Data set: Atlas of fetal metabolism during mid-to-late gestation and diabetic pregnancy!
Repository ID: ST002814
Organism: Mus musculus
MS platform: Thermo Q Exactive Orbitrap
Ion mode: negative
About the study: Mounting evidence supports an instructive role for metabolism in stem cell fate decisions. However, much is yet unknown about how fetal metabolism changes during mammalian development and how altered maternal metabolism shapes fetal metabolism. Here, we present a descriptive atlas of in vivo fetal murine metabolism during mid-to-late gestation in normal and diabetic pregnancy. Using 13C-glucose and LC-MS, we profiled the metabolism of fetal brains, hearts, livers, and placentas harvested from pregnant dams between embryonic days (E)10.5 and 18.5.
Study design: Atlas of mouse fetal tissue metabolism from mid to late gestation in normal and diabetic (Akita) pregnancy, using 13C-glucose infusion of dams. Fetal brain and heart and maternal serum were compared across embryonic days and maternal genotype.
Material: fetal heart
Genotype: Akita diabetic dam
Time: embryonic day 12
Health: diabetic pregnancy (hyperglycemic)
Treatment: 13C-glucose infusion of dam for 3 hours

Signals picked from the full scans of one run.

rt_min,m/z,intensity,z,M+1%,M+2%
0.44,128.9954,4.2e5,-,-,-
0.89,128.9954,4.4e5,-,-,-
1.17,128.9954,4.2e5,-,-,-
1.39,885.5473,3.3e6,1,57,-
1.39,883.5323,1.3e6,1,67,-
1.39,834.5271,8.5e5,1,54,-
1.39,747.5150,7.6e5,1,69,-
1.39,857.5158,5.0e5,1,62,-
1.39,836.5391,4.6e5,-,-,-
1.39,332.1731,4.1e5,-,-,-
1.44,697.2892,1.9e7,1,39,8
1.44,653.2994,2.4e6,1,34,-
1.44,818.5535,1.2e6,1,44,-
1.44,470.2556,8.7e5,-,-,-
1.44,77.4779,8.7e5,-,-,-
1.44,868.5672,6.7e5,-,-,-
1.44,678.2948,5.9e5,-,-,-
1.44,866.5518,5.9e5,-,-,-
1.44,722.5112,4.9e5,1,57,-
1.44,766.5357,4.8e5,-,-,-
1.44,794.5524,4.7e5,-,-,-
1.44,681.2949,4.6e5,-,-,-
1.44,565.3471,4.1e5,-,-,-
1.44,738.5053,3.6e5,-,-,-
1.48,485.2809,2.7e8,1,32,6
1.48,547.2812,6.1e7,1,33,7
1.48,339.1987,1.7e7,1,22,4
1.48,255.2744,3.1e6,1,28,-
1.48,283.2766,1.9e6,1,30,-
1.48,165.0393,1.4e6,-,-,-
1.48,842.5525,1.2e6,1,45,-
1.48,313.0779,1.1e6,-,-,-
1.48,353.1993,1.0e6,-,-,-
1.48,255.1262,1.0e6,-,-,-
1.48,265.0983,9.6e5,-,-,-
1.48,483.2745,9.3e5,-,-,-
1.48,265.1926,8.6e5,-,-,-
1.48,337.3104,7.8e5,-,-,-
1.48,121.3210,6.8e5,-,-,-
1.48,335.1859,6.4e5,-,-,-
